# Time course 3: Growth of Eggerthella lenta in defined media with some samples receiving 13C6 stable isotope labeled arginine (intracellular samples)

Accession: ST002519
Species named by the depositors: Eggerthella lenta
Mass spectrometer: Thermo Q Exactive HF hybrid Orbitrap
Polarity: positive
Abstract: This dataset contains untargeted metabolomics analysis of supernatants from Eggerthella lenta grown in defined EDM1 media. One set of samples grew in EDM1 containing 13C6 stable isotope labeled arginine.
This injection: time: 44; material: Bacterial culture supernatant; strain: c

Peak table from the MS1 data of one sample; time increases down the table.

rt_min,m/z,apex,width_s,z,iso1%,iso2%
11.49,214.145,2.8e5,7,1,13,-
11.51,214.119,1.2e5,8,-,-,-
11.52,159.027,5.1e4,9,-,-,-
11.53,90.055,5.0e5,11,-,-,-
11.53,197.168,6.9e4,7,-,-,-
11.53,196.183,5.9e4,5,-,-,-
11.53,196.219,5.2e4,14,-,-,-
11.54,86.060,4.1e5,5,-,-,-
11.54,119.086,7.2e4,14,-,-,-
11.54,78.042,6.4e4,3,-,-,-
11.54,650.397,4.1e4,22,-,-,-
11.55,220.171,3.7e4,9,-,-,-
11.56,231.111,1.4e5,5,-,-,-
11.56,213.208,1.1e5,32,-,-,-
11.56,213.868,5.7e4,9,-,-,-
11.56,140.997,5.3e4,7,-,-,-
11.56,213.976,4.7e4,4,-,-,-
11.58,114.091,4.7e5,27,-,-,-
11.61,78.042,6.2e4,3,-,-,-
11.61,197.168,5.9e4,4,-,-,-
11.61,135.055,3.9e4,5,-,-,-
11.62,74.060,3.0e5,4,-,-,-
11.63,86.060,4.2e5,6,-,-,-
11.64,214.047,8.3e4,3,-,-,-
11.64,214.129,8.3e4,4,-,-,-
11.65,60.045,5.0e5,9,-,-,-
11.66,215.109,6.2e4,4,-,-,-
11.66,518.318,3.7e4,22,-,-,-
11.67,74.060,3.1e5,4,-,-,-
11.67,196.178,1.9e5,7,-,-,-
11.67,197.168,6.3e4,7,-,-,-
11.68,198.196,6.7e4,10,-,-,-
11.68,196.220,6.1e4,20,-,-,-
11.68,288.196,3.7e4,12,-,-,-
11.69,219.048,7.8e4,11,-,-,-
11.69,214.050,5.7e4,7,-,-,-
11.69,95.973,4.1e4,3,-,-,-
11.69,74.079,4.0e4,35,-,-,-
11.70,214.034,4.0e5,6,-,-,-
11.70,84.960,3.0e5,5,-,-,-
11.70,158.035,6.3e4,14,-,-,-
11.70,195.123,6.1e4,12,-,-,-
11.70,159.027,5.3e4,9,-,-,-
11.70,151.096,3.8e4,19,-,-,-
11.72,214.030,3.3e5,3,-,-,-
11.72,196.156,9.0e4,25,-,-,-
11.73,213.973,5.3e4,20,-,-,-
11.73,117.066,4.1e4,25,-,-,-
11.74,214.112,3.1e5,7,-,-,-
11.74,61.040,2.9e5,19,-,-,-
11.74,196.120,5.6e4,14,-,-,-
11.74,117.091,4.1e4,20,-,-,-
11.74,106.050,3.5e4,13,-,-,-
11.75,216.074,6.4e4,5,-,-,-
11.76,214.067,3.0e5,11,-,-,-
11.76,196.187,5.0e4,6,-,-,-
11.76,228.232,3.9e4,9,-,-,-
11.76,153.102,3.7e4,44,-,-,-
11.77,60.045,4.6e5,11,1,4,-
11.77,100.112,1.6e5,14,-,-,-
11.77,214.977,1.1e5,32,-,-,-
11.77,87.044,3.6e4,10,-,-,-
11.78,231.111,1.5e5,8,-,-,-
11.78,214.053,1.0e5,13,-,-,-
11.78,216.074,9.8e4,13,-,-,-
11.78,200.074,5.0e4,8,-,-,-
11.79,90.055,5.0e5,19,1,5,-
11.79,84.960,2.8e5,11,-,-,-
11.79,84.081,1.7e5,25,-,-,-
11.79,159.027,5.2e4,8,-,-,-
11.80,214.127,1.0e5,11,-,-,-
11.80,492.817,4.4e4,7,-,-,-
11.86,214.119,7.3e4,5,-,-,-
11.86,214.041,6.8e4,11,-,-,-
11.86,140.997,3.6e4,11,-,-,-
11.88,214.133,7.0e4,8,-,-,-
11.89,60.045,5.0e5,9,-,-,-
11.89,78.042,7.3e4,5,-,-,-
11.89,196.221,7.2e4,12,-,-,-
11.89,229.200,6.2e4,18,-,-,-
11.89,220.170,4.5e4,13,-,-,-
11.89,274.274,4.2e4,10,-,-,-
11.89,119.100,4.1e4,3,-,-,-
11.90,159.027,6.0e4,3,-,-,-
11.91,214.109,5.0e5,5,-,-,-
11.91,78.042,5.5e4,3,-,-,-
11.92,214.144,2.3e5,7,-,-,-
11.92,158.021,7.1e4,4,-,-,-
11.92,100.078,3.9e4,7,-,-,-
11.92,131.962,3.7e4,12,-,-,-
11.93,119.070,1.2e5,3,-,-,-
11.95,214.131,9.0e4,7,-,-,-
11.95,214.210,5.6e4,8,-,-,-
11.96,84.960,2.1e5,6,-,-,-
11.96,196.156,9.0e4,10,-,-,-
11.97,214.112,2.4e5,4,-,-,-
11.97,197.168,7.3e4,4,-,-,-
11.98,214.151,2.0e5,9,-,-,-
11.98,78.042,5.7e4,3,-,-,-
12.00,60.045,4.6e5,3,-,-,-
12.01,453.786,5.9e4,7,-,-,-
